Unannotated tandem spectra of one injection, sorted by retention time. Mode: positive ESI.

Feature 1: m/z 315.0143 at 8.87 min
255.9916 | 22
282.9884 | 999
283.9921 | 124
284.9854 | 139
288.9847 | 21
315.0151 | 114

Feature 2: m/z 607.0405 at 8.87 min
282.9890 | 626
283.9920 | 76
284.9860 | 55
315.0149 | 999
316.0178 | 114
317.0110 | 107
333.0264 | 30

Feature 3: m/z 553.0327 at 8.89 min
199.0236 | 263
211.9965 | 86
213.0049 | 36
214.0111 | 35
227.0193 | 204
245.9830 | 107
261.0069 | 999
262.0115 | 101
263.0038 | 77

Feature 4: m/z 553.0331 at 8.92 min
171.0271 | 23
199.0245 | 245
200.0261 | 24
211.9959 | 117
213.0009 | 41
227.0193 | 176
228.0219 | 25
245.9825 | 90
261.0070 | 999
262.0097 | 92
263.0027 | 80

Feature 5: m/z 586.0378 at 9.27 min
216.1232 | 73
249.0259 | 66
262.0379 | 61
265.0087 | 121
277.0071 | 147
280.0321 | 567
281.0351 | 69
292.0315 | 999
293.0339 | 122
294.0287 | 55
310.0435 | 78
586.0390 | 95

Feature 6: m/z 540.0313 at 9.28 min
199.0236 | 38
240.0149 | 44
265.0091 | 166
280.0321 | 999
281.0336 | 144
282.0275 | 80
540.0313 | 266

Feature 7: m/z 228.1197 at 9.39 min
140.0369 | 63
207.6060 | 353
208.1076 | 75
216.6120 | 999
217.1133 | 237
225.6169 | 90

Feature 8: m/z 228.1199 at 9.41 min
140.0381 | 236
158.0487 | 235
192.0898 | 184
208.1088 | 433
217.1131 | 999

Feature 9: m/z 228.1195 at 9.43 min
140.0384 | 232
192.0893 | 114
208.1088 | 506
217.1142 | 999

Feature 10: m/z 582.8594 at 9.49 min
376.2596 | 44
395.2331 | 999
395.7343 | 467
396.2360 | 159
404.2380 | 513
404.7404 | 289
405.2408 | 69
405.7406 | 26
582.8574 | 680

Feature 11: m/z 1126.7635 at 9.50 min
376.2590 | 999
377.2621 | 227
378.2642 | 26
394.2698 | 25
751.5098 | 234
752.5134 | 110
753.5160 | 26

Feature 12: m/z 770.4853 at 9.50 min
376.2589 | 54
393.2857 | 27
395.2327 | 44
395.7340 | 25
398.2408 | 999
399.2440 | 186
582.8579 | 29
583.3597 | 20

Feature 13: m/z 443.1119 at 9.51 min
111.0554 | 38
122.0957 | 61
167.1171 | 127
171.0272 | 51
195.1122 | 323
196.1162 | 48
199.0243 | 428
200.0274 | 46
211.9959 | 246
213.0020 | 92
227.0188 | 254
245.9830 | 165
261.0067 | 999
262.0094 | 109
263.0027 | 76
395.1103 | 39

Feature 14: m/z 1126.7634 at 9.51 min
376.2587 | 999
377.2621 | 216
378.2643 | 24
394.2708 | 23
751.5101 | 226
752.5130 | 101
753.5161 | 23

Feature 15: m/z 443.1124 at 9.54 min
111.0553 | 64
122.0962 | 41
150.0914 | 47
167.1175 | 143
168.1029 | 34
171.0302 | 45
195.1130 | 393
196.1162 | 40
199.0245 | 414
200.0281 | 44
201.0211 | 28
211.9961 | 246
213.0026 | 63
214.0098 | 48
227.0195 | 338
228.0222 | 30
230.9612 | 25
245.9843 | 175
261.0069 | 999
262.0103 | 132
263.0045 | 71
395.1062 | 25

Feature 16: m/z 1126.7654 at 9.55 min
376.2595 | 999
377.2629 | 227
378.2636 | 33
394.2683 | 30
751.5114 | 272
752.5143 | 131

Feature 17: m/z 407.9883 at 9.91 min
106.9981 | 999
208.9961 | 65
222.0035 | 163
255.9910 | 364
265.9750 | 69
267.9935 | 59
279.9926 | 61
280.9981 | 97
282.0063 | 182
299.9630 | 204
301.9966 | 161
313.9786 | 164
314.9861 | 82
327.9586 | 66
342.9807 | 67
359.9845 | 445
360.9910 | 325
361.9870 | 82

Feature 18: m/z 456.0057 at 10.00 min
358.0193 | 46
374.0137 | 80
376.0302 | 80
393.9883 | 133
406.9926 | 55
407.9484 | 61
408.0025 | 93
409.9981 | 81
425.9599 | 176
454.1737 | 100
456.0052 | 999

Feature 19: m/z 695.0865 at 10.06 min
118.0651 | 66
157.0742 | 39
158.0587 | 62
175.0862 | 331
176.0898 | 40
199.0244 | 160
211.9964 | 51
227.0196 | 278
245.9833 | 60
261.0067 | 999
262.0101 | 96
263.0026 | 75
435.0877 | 102
437.1938 | 132
695.0853 | 366

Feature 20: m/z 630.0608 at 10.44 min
199.0239 | 333
200.0282 | 33
211.9954 | 72
213.0028 | 32
214.0111 | 33
227.0194 | 313
228.0218 | 29
245.9835 | 82
261.0065 | 999
262.0089 | 124
263.0035 | 103
370.0598 | 102
630.0584 | 58

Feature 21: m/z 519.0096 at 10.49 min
158.1282 | 54
199.0244 | 282
211.9951 | 126
213.0024 | 83
227.0190 | 237
245.9853 | 86
261.0076 | 999
262.0099 | 123
263.0043 | 82
378.0045 | 57
409.9776 | 106
471.0051 | 107

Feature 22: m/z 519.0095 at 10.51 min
89.1074 | 24
199.0239 | 290
200.0266 | 39
211.9954 | 131
213.0036 | 51
214.0113 | 47
227.0190 | 238
228.0216 | 30
245.9843 | 119
261.0066 | 999
262.0087 | 108
263.0038 | 91
378.0055 | 35
409.9756 | 85
424.9991 | 29
452.9942 | 30
471.0045 | 85

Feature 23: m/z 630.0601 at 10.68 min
199.0242 | 220
211.9967 | 48
227.0199 | 185
245.9824 | 58
261.0073 | 999
262.0125 | 101
263.0039 | 102
370.0608 | 116

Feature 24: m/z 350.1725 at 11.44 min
81.0697 | 64
123.1164 | 110
124.1115 | 448
136.0521 | 999
137.0558 | 79
138.0496 | 275
255.9916 | 100
256.1546 | 93
287.9633 | 38
289.9806 | 86
302.9868 | 127
350.1727 | 398

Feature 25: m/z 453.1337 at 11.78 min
150.0915 | 67
164.1063 | 114
193.1331 | 999
194.1363 | 112
199.0246 | 373
200.0289 | 52
211.9957 | 173
213.0028 | 80
227.0188 | 254
245.9849 | 119
261.0072 | 745
262.0103 | 86
263.0033 | 66

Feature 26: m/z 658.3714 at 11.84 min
70.0284 | 406
121.0638 | 358
122.0675 | 37
138.0910 | 532
139.0499 | 328
139.0948 | 42
207.1125 | 999
208.1160 | 113
276.1333 | 238
348.2538 | 56
380.2797 | 47
388.2482 | 66
406.2551 | 49
452.2636 | 556
453.2667 | 140
521.2821 | 116
658.3665 | 103

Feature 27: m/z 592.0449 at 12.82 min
199.0244 | 244
200.0280 | 24
201.0215 | 21
211.9958 | 90
213.0023 | 33
214.0132 | 25
227.0195 | 232
228.0208 | 24
245.9840 | 76
261.0074 | 999
262.0103 | 125
263.0028 | 101
332.0444 | 44

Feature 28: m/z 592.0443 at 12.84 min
199.0241 | 282
200.0270 | 25
211.9958 | 91
213.0018 | 36
214.0110 | 31
227.0194 | 222
228.0225 | 32
245.9840 | 95
261.0068 | 999
262.0092 | 109
263.0034 | 93
332.0443 | 40

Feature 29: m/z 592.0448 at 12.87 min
199.0245 | 260
200.0264 | 24
211.9965 | 81
213.0025 | 36
214.0091 | 31
227.0193 | 222
228.0221 | 28
245.9838 | 79
261.0068 | 999
262.0087 | 107
263.0028 | 90
332.0418 | 32

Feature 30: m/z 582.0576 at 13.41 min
199.0241 | 265
211.9969 | 100
213.0021 | 41
227.0199 | 262
245.9832 | 96
261.0074 | 999
262.0098 | 144
263.0051 | 94

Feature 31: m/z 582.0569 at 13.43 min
199.0245 | 284
200.0272 | 32
211.9960 | 120
213.0026 | 52
214.0118 | 36
227.0198 | 233
228.0226 | 30
245.9835 | 85
261.0074 | 999
262.0096 | 100
263.0027 | 85
582.0538 | 25

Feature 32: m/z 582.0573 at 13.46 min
199.0244 | 250
211.9961 | 99
213.0025 | 45
227.0196 | 209
228.0213 | 22
245.9829 | 85
261.0068 | 999
262.0098 | 104
263.0040 | 76
322.0536 | 24
582.0545 | 22

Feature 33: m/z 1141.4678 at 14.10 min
1141.4652 | 999

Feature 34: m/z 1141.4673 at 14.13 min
1141.4648 | 999

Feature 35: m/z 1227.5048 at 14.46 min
1227.5033 | 999

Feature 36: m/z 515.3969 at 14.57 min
71.0857 | 31
81.0706 | 30
85.1006 | 54
95.0864 | 38
109.1006 | 33
112.0280 | 360
131.0016 | 125
203.1288 | 31
223.0487 | 216
231.1431 | 364
240.1495 | 50
295.1934 | 167
313.2047 | 151
313.2737 | 51
331.2158 | 63
350.2570 | 999
350.7588 | 374
351.2604 | 79
387.2427 | 173
405.2517 | 34
515.3945 | 378

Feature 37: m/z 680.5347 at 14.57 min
231.1425 | 65
350.2578 | 327
350.7590 | 134
351.2609 | 33
353.2657 | 999
354.2689 | 174
515.3946 | 174
515.8968 | 121
516.3986 | 37

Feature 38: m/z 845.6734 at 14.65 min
350.2584 | 999
350.7604 | 405
351.2611 | 110
351.7596 | 29
359.2637 | 23
515.3959 | 555
515.8981 | 355
516.3992 | 121
516.8986 | 26
680.5333 | 37
681.0318 | 32

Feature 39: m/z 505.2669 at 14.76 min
123.1159 | 78
124.1121 | 237
125.1154 | 29
136.0520 | 999
137.0553 | 43
138.0495 | 166
162.0683 | 40
505.2674 | 392

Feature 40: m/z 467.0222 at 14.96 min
146.0237 | 530
147.0266 | 39
239.9608 | 64
240.9696 | 35
253.9772 | 30
257.9172 | 140
271.9325 | 38
272.9406 | 999
273.9432 | 140
274.9384 | 113
287.9643 | 204
288.9664 | 28
315.9593 | 94
333.9699 | 48
353.0051 | 50
385.9853 | 59
386.9916 | 109
387.9991 | 37
404.9503 | 93
434.9969 | 179
436.0008 | 45
467.0226 | 67

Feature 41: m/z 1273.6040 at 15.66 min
581.2422 | 146
582.2461 | 37
637.3049 | 999
638.3085 | 331
639.3113 | 63
1273.6025 | 475

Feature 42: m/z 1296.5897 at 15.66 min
659.2869 | 999
659.7870 | 25
660.2906 | 368
661.2927 | 74
977.4347 | 204
977.9371 | 223
978.4377 | 104
978.9402 | 55
1292.5779 | 31
1293.0786 | 76
1293.5752 | 73
1293.9110 | 22
1294.0778 | 48
1294.2405 | 28
1294.5796 | 49
1296.5876 | 583

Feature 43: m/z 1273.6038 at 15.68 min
581.2430 | 159
582.2472 | 49
637.3058 | 999
638.3090 | 349
639.3123 | 67
1273.6027 | 364

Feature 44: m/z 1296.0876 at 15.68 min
659.2871 | 999
659.7882 | 37
660.2900 | 345
661.2925 | 69
977.4363 | 156
977.9369 | 171
978.4399 | 106
978.9401 | 39
1292.5782 | 38
1293.0782 | 70
1293.5802 | 84
1294.0864 | 44
1294.2490 | 30
1296.0863 | 314

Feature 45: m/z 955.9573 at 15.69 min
525.1802 | 24
581.2433 | 278
582.2463 | 91
583.2497 | 22
637.3049 | 999
638.3079 | 343
639.3109 | 83

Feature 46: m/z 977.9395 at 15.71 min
659.2872 | 999
660.2906 | 354
661.2935 | 77
974.9293 | 45
975.4304 | 37
977.9371 | 894

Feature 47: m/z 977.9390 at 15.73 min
659.2877 | 999
660.2906 | 373
661.2947 | 75
974.9316 | 32
975.4346 | 20
977.9372 | 728

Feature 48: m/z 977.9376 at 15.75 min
659.2865 | 999
660.2900 | 360
661.2917 | 80
977.9361 | 848

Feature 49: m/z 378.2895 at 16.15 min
112.0281 | 99
112.9911 | 73
123.1163 | 68
131.0018 | 266
149.0125 | 68
223.0508 | 58
245.1569 | 48
323.2253 | 212
341.2368 | 140
359.2452 | 122
378.2892 | 999

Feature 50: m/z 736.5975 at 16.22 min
245.1588 | 28
378.2892 | 183
378.7914 | 92
379.2916 | 21
381.2972 | 999
382.3005 | 198
557.4424 | 116
557.9445 | 78
558.4458 | 29
563.5039 | 79
564.5069 | 34

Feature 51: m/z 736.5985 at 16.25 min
245.1591 | 21
378.2883 | 139
378.7907 | 60
381.2973 | 999
382.3008 | 206
557.4427 | 100
557.9464 | 54
558.4462 | 28
563.5027 | 184
564.5057 | 77

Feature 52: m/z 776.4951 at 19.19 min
91.0537 | 45
111.0440 | 86
119.0856 | 999
120.0891 | 106
129.0555 | 59
133.0651 | 52
205.1075 | 47
731.4360 | 95
732.4359 | 51
776.4927 | 337

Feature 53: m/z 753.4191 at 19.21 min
120.9663 | 32
164.0101 | 33
753.4185 | 999

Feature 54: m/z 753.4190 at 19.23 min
101.0704 | 47
120.9664 | 48
753.4172 | 999

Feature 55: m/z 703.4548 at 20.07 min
563.5007 | 49
703.4529 | 999

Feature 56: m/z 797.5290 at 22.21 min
195.0032 | 999
797.5300 | 365

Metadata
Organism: Burkholderia
Acquired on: impact
Strain: Burkholderia cenocepacia J2315
Treatment: untreated control
Medium: LB
Time: 24 h
Extract: ethyl acetate
Dataset: Burkholderia trimethoprim LB
Repository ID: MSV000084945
